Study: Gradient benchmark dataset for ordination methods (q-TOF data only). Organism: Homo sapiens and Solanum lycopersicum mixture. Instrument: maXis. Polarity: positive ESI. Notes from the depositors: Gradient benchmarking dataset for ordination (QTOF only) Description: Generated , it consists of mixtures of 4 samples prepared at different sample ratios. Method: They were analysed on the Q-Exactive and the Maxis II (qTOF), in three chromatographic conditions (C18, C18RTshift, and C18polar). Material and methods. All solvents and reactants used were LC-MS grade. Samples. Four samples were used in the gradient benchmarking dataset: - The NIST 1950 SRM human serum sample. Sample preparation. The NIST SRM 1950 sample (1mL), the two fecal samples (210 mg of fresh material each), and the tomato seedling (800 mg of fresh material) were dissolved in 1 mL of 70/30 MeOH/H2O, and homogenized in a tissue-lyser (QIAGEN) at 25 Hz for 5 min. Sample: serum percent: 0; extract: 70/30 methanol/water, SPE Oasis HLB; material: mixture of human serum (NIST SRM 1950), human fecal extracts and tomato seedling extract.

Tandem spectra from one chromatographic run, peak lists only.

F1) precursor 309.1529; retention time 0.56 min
181.0488	999
275.0902	956
225.0753	816
231.0654	534
276.0930	291
260.0672	258
129.0253	186
242.0568	173
151.0374	156
220.0358	133
182.0523	117
173.0529	102
226.0775	89
232.0705	70
214.0623	66
171.0414	60
263.0717	58
261.0741	58
276.0552	52
274.0490	47
203.0390	47
271.0975	44
129.1014	44
259.0259	44
245.0428	44
214.0283	42
216.0428	42
187.0365	42
259.0606	41
160.0521	41
104.1056	41
170.0755	41
166.0629	40
207.0773	40
215.0315	39
153.0483	38

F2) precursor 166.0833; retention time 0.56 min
103.0532	999
120.0795	765
104.0555	116
91.0515	96
121.0840	88
93.0664	59
102.0431	47
119.0711	36
107.0484	34

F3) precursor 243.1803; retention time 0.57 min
197.0702	999
215.0807	820
170.0590	306
102.0909	154
171.0611	107
198.0717	92
169.0778	86
202.1061	85
156.1348	72
123.0372	54
145.0499	53
123.0789	50
112.0771	43
108.0447	42
241.1437	41
179.0580	40
216.0953	40
198.0466	40
195.0627	39
95.0850	37
146.0581	36
157.0782	36
168.0759	35
199.0596	35
228.1198	35
91.0458	34
108.0739	33
226.0691	33
217.0892	32
104.0960	31
130.0580	31
160.0728	31
201.0512	31
214.0532	31
110.0678	31
111.0949	30

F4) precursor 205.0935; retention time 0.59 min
118.0636	999
146.0593	555
143.0694	382
144.0790	336
132.0804	317
178.0508	303
142.0626	267
115.0502	228
159.0910	160
117.0559	155
170.0591	127
130.0650	126
147.0606	96
188.0703	78
105.0305	75
119.0679	69
91.0517	66
131.0715	66
120.0764	64
116.0533	60
179.0500	60
160.0346	58
145.0804	56
188.0940	53
134.0637	49
132.0418	48
158.0634	46
128.0589	43
176.1107	43
132.0603	34
119.0515	34
203.0642	33
159.0642	32
136.0404	32
171.0664	32
189.0674	32

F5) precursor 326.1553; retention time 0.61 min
220.1186	999
148.0611	453
107.0486	358
221.1214	140
222.1331	110
136.0598	92
175.0933	89
202.0916	69
160.0648	61
187.0874	58
204.1238	56
227.0882	55
130.0647	49
243.0022	46
187.0149	40
108.0538	39
134.0988	39
223.1474	39
135.0692	38
215.1022	37
269.1563	37
193.0665	36
173.0712	36
151.0589	35
309.1927	35
175.0346	35
170.1283	34
97.0661	33
151.0365	33
150.0883	33
177.0625	33

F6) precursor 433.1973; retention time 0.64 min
433.2036	999
121.0595	113
178.0902	80
120.0800	60
283.0945	60
302.2066	55
132.1002	53
188.0474	53
158.1177	53
122.0669	52
191.0707	52
123.0448	50
159.0923	49
271.0648	48
188.0925	47

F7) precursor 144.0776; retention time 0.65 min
144.0777	999
115.0534	958
117.0568	660
91.0531	268
142.0642	262
103.0524	131
127.0510	131
116.0588	125
118.0660	112
128.0501	91
129.0545	59
89.0399	59
90.0474	42
102.0428	37
126.0471	32
142.0363	30

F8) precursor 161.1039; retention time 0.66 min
144.0798	999
143.0723	613
115.0530	225
117.0606	175
145.0834	145
155.0596	87
91.0519	73
116.0540	68
103.0522	50
118.0659	36
128.0546	34
127.0558	33
142.0632	31

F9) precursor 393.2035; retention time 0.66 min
393.2070	999
223.0605	937
247.0613	190
153.0172	168
149.0222	162
179.0315	101
191.0759	83
181.0476	77
209.0448	73
165.0555	72
166.0973	72
224.0676	62
139.0361	62
144.0752	58
229.0551	58
151.0350	57
178.0178	57
120.0807	55
275.0591	53
95.0584	50
277.1103	49
287.0447	49
220.0646	47
336.1818	46
391.1556	45
130.0916	44
137.0586	44
125.9915	43
263.0949	43
153.0457	41
226.0348	40
110.0687	39
268.1715	39
195.0510	38
132.0643	37
225.0678	37

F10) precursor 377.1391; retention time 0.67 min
243.0879	999
377.1411	210
244.0918	172
172.0873	137
200.0803	91
133.9674	82
216.0703	72
217.0815	52
225.0658	51
333.1368	49
199.0737	49
316.1563	48
375.2013	47
331.1381	46
335.1588	46
319.1858	44
198.0679	42
283.1114	42
281.0895	40
331.9512	40
151.9789	39
236.1151	39
375.1599	37
200.1419	37
115.9567	37
265.0878	37
295.9831	36
141.0924	36
144.0812	35
353.9553	35
233.1325	35
129.1026	34
168.0010	34
174.0997	34
164.0709	33
139.0325	32

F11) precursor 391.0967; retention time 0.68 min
223.0607	999
153.0184	705
275.0558	216
139.0394	190
165.0532	186
224.0626	175
247.0637	137
151.0396	125
287.0599	118
303.0527	116
209.0454	112
221.0807	109
149.0194	104
179.0353	85
248.0652	78
270.9745	73
192.0708	71
261.0724	69
195.0659	68
177.0567	67
144.0784	67
137.0586	62
205.0475	61
257.0475	59
193.0555	54
148.0786	53
167.0707	53
205.0964	53
220.0683	53
373.1786	49
96.0562	49
251.0576	49
171.0270	47
180.0514	45
242.0806	45
99.0449	44

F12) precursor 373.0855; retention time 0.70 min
223.0610	999
287.0555	645
153.0161	289
267.0683	280
295.0638	190
224.0655	176
288.0620	173
205.0502	135
312.0601	134
139.0390	126
177.0515	97
163.0358	88
247.9340	85
202.1057	85
311.9355	79
165.0545	65
226.1691	63
334.9244	61
245.9330	60
243.9354	59
313.0732	58
149.0615	56
137.0608	55
167.0684	55
333.9503	54
221.0833	53
134.0653	51
151.0806	49
207.0863	49
154.9996	48
196.1433	48
144.0774	48
269.9996	47
271.9320	47
268.0758	46
269.9403	46

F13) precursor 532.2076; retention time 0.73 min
473.1440	999
275.0908	180
474.1485	170
265.0868	100
325.1024	73
342.1065	69
237.0927	65
231.0613	62
275.0499	47
293.0785	43
475.1537	42
143.0299	37
319.0889	33
285.1311	31

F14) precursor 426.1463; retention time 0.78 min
254.0820	999
408.1440	978
272.0909	924
285.0970	559
242.0817	547
260.0875	496
409.1508	446
390.1403	381
273.1008	366
259.0840	299
322.1311	244
267.0928	241
137.0762	236
284.0895	229
302.1046	208
391.1268	198
214.0912	197
136.0679	195
311.0770	194
280.1267	177
192.0729	176
221.9891	172
339.2149	164
286.1076	155
255.0820	153
189.0248	146
150.0571	145
156.1386	145
269.0901	145
149.0582	143
229.0625	140
131.9591	132
243.0896	132
110.0721	129
187.9963	129
239.0232	127

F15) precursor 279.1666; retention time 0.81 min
120.0796	999
103.0559	228
222.0765	164
219.0550	119
121.0840	118
204.9483	114
91.0552	93
93.0680	87
203.9371	83
223.0894	77
185.9243	65
123.1131	59
164.0251	59
235.0889	59
180.8860	58
159.0645	57
158.0617	55

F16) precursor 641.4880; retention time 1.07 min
602.0219	999
639.9670	99
518.0076	96
582.0165	96
163.0346	94
603.0236	85
639.2457	69
538.0219	64
478.0067	61
450.0209	60
404.1869	59
371.9687	56
339.2179	52
365.1381	52
93.0401	52
639.2960	52

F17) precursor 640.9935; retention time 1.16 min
602.0183	999
603.0118	185
582.0090	142
637.9669	96
455.9836	90
518.0046	80
604.0096	77
564.0063	72
141.0938	70
542.0041	68
249.0397	68
393.9745	66
540.0048	66
599.9636	66
232.0628	60
432.9918	56
477.9931	55

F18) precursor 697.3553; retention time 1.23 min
697.3596	999
622.0330	73
540.0186	66
136.0730	59
694.4148	54
190.0844	51
602.0136	50
669.2937	49
334.1530	49

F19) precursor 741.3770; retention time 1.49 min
741.3854	999
622.0329	79
456.0851	30
477.9900	30
498.5448	29

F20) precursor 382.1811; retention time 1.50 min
339.2204	999
245.9367	792
133.9694	770
382.1817	648
331.2195	607
329.9506	594
231.0772	531
145.0146	508
131.9831	437
355.9516	428
152.0201	410
269.0765	410
180.0378	387
229.9211	387
178.9754	360
193.0504	347
233.8645	347

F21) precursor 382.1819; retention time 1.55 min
115.9557	999
133.9656	859
207.0582	609
373.9745	593
136.0796	546
315.1412	520
247.9281	515
180.1016	510
241.1056	510
380.1903	500
120.0777	494
159.0067	494
313.2009	494
347.1762	489
257.8055	448
323.1377	421
248.0412	411
303.1377	411
97.9941	401

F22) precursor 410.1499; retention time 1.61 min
392.1497	999
285.0972	419
272.0917	326
374.1375	227
393.1549	206
273.0962	188
375.1452	126
286.1046	122
259.0816	96
357.2375	89
254.0774	78
339.2221	78
255.0788	77
284.0899	76
267.0909	73
242.0782	65
302.1020	59
210.1113	51
321.2170	42
169.9903	42
228.1074	40
274.1030	40
243.0038	39
257.0515	38
168.0220	37
331.0743	37
381.1579	37
212.0683	36
120.0799	35
251.1123	35
191.9508	34

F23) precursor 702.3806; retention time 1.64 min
181.0489	999
644.0112	574
182.0508	447
622.0351	447
602.0252	443
355.0780	373
540.0543	324
353.1481	320
645.0105	292
307.1129	274

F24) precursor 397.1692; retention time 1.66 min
190.0854	999
351.1695	980
118.0640	241
352.1730	188
164.0709	176
191.0884	128
144.0803	64
131.0720	64
146.0924	54
91.0526	41
353.1744	38
182.0523	37
115.9579	36
117.0677	33
162.0869	31
133.9709	31

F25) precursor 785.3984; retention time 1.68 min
622.0360	999
345.0044	852
625.1196	744
128.0667	705
312.1495	628
214.1153	620

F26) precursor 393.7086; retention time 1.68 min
190.0859	999
351.1700	992
164.0704	282
118.0637	188
144.0780	72
349.1929	67
347.1806	61
91.0531	60
235.1072	59
277.1594	54
131.0688	51
375.1998	50
305.1557	50
130.0631	47
146.0942	46
228.0907	44
119.0524	42
137.0598	42
117.0701	41
100.9648	41
251.0702	41
250.0405	37
391.1953	36
311.9492	34
198.1190	34
267.0977	34
337.2104	33
373.9602	33
272.1219	32
105.0673	32
295.1411	32
267.9423	30
334.1547	30

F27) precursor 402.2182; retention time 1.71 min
133.9691	999
115.9596	600
353.9598	300
247.9324	280
393.9767	249
261.0976	243
151.9780	242
269.9372	230
265.9466	217
207.0501	192
391.1957	191
331.1774	184
331.9613	183
229.9212	168
150.9570	162
339.2174	162
117.9605	161
251.0815	160
271.9339	160
120.0787	156
133.0870	149
287.9473	145
288.9317	142
149.9837	141
233.0716	136
243.9362	135
375.9597	135
131.9758	134
203.9938	134
305.1587	126
335.0988	126
283.0896	125
311.9497	125
309.9867	124

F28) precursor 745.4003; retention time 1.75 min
742.3983	999
743.3900	749
705.9998	744
602.0326	733
193.0865	559
194.0026	537
622.0142	527
180.1067	467
167.0289	445
706.9690	418

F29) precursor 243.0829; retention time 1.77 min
172.0863	999
198.0667	989
216.0757	862
170.0682	355
173.0896	242
145.0733	196
200.0816	175
199.0691	143
130.0635	129
157.0655	125
217.0815	117
118.0638	87
103.0519	87
143.0614	61
171.0712	60
197.0813	54
198.0341	54
172.0282	54
183.0396	51
182.0690	50
131.0679	48
155.0486	42
159.0452	36
104.0470	35
116.0469	35
225.0615	35
128.0462	34
93.0650	32

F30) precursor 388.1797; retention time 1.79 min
191.0696	999
133.0630	553
192.0735	213
353.1506	148
233.0919	140
221.0945	123
105.0681	98
371.1583	94
173.0574	82
112.0858	80
163.0756	79
134.0658	78
250.1160	65
179.0714	60
190.0875	55
311.1204	52
151.0370	51
107.0471	49
137.0683	40
354.1498	36
121.0630	35
163.0546	35
84.0791	35
216.0505	33
336.1266	31
203.0846	30

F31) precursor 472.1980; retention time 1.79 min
196.1073	999
178.0977	602
197.1098	188
184.1063	126
110.0696	123
179.0989	96
160.0845	85
120.0770	40
454.1939	39
129.1035	34

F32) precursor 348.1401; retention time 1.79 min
136.0604	999
107.0479	268
242.1022	237
243.0999	99
137.0645	44
232.1037	30

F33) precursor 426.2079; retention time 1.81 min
426.2104	999
233.0674	769
375.1873	639
419.2265	530
313.1943	504
139.0375	469
287.0831	447
210.0908	443
392.1817	434
199.1019	426
321.1182	408
273.1234	365
99.0483	360
105.0357	352
251.0788	352
232.1003	348
424.2251	348
165.1288	339
95.0529	334

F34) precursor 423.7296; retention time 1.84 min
349.1775	999
391.1902	861
251.0858	804
189.0438	728
339.2209	704
261.1322	695
321.1168	680
357.2291	619
269.0856	595
393.2165	580
120.0757	571
99.0424	557
347.1685	490
107.0521	471
203.0570	461
159.0926	452
238.0729	438
303.1517	438
92.0617	423
204.0851	419
332.1781	419
340.2187	414
313.2028	409
337.2045	409
365.1412	409
255.0695	390
375.1928	380
364.2247	376
148.9757	371
202.0775	371
259.9835	371

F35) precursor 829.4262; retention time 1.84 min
211.0926	999
209.0755	932
210.0820	838
183.1423	703
623.0361	694
729.9272	677
458.1275	669

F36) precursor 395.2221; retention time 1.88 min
272.1266	999
212.1043	143
273.1332	103
351.1737	82
272.0805	64
211.1082	39
195.1168	38
197.0656	38
348.1509	38
182.0481	35
355.2052	35
153.0596	35
140.1482	34
276.1038	34
254.1134	33
271.0797	32
213.1000	32
337.2014	31
353.1596	31
300.0785	31
127.0260	31

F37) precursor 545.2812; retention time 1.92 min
545.2849	999
542.2808	364
437.2330	356
217.1079	335
542.7849	264
349.1840	259
207.0536	215
133.0823	181
305.1583	152
111.0412	146
139.0492	142
201.1277	138
129.1005	133
494.0006	126
477.1970	116
153.0577	113
180.0983	113
393.2172	113
177.1177	107
155.0740	106
394.2207	106
139.0831	105
217.1328	103
341.1553	103
335.1637	95
543.2706	94
410.2014	92
134.0586	88
249.1196	87
177.0715	85
301.1592	84

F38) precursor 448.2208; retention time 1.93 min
448.2267	999
252.1123	575
437.2258	546
207.0562	535
375.1848	535
133.0689	521
393.2026	489
391.1856	428
347.1717	396
120.0825	389
349.2000	378
430.1538	368
446.3274	353
295.1119	350
348.1736	350
173.0849	339
309.0577	335
264.0574	332
132.0758	318
382.2352	310
337.1952	307
347.1396	307
419.2328	307
430.2241	303
143.1219	300
277.0990	300
112.0836	293
239.1177	289
291.1063	285
167.0406	282
172.0997	282
405.0794	282
165.1120	278
341.1038	278

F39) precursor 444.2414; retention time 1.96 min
301.1568	999
302.1553	332
317.1512	316
150.0539	264
152.0689	227
168.1009	207
166.0860	130
241.1257	118
154.0825	116
318.1549	103
299.1421	91
229.1313	83
284.1229	80
228.1223	79
239.1149	77
134.0579	74
240.1222	71
442.2049	70
227.1070	69
253.1297	69
319.1613	67
150.0911	66
180.0980	64
123.0398	63
255.1493	61
283.1468	57
300.1401	56
133.0833	54
167.0827	54
293.1812	53
136.0761	53
290.1035	50
126.0952	50
192.0332	50
122.0961	49
242.1171	47

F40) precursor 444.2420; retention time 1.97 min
301.1561	999
317.1512	371
152.0684	348
302.1557	251
150.0545	214
229.1323	176
168.1000	174
227.1177	128
255.1572	116
283.1435	107
318.1517	106
299.1372	96
154.0861	90
300.1460	87
150.0907	81
228.1292	78
169.1043	75
241.1336	75
230.1389	72
293.1904	71
134.0600	71
139.0376	69
244.0982	68
126.0901	67
166.0851	63
287.1324	63
284.1358	61
286.1312	59
197.1004	58
257.1296	58
257.1594	56
292.1125	53
204.0053	52
173.0955	51
301.0781	49
179.0172	44
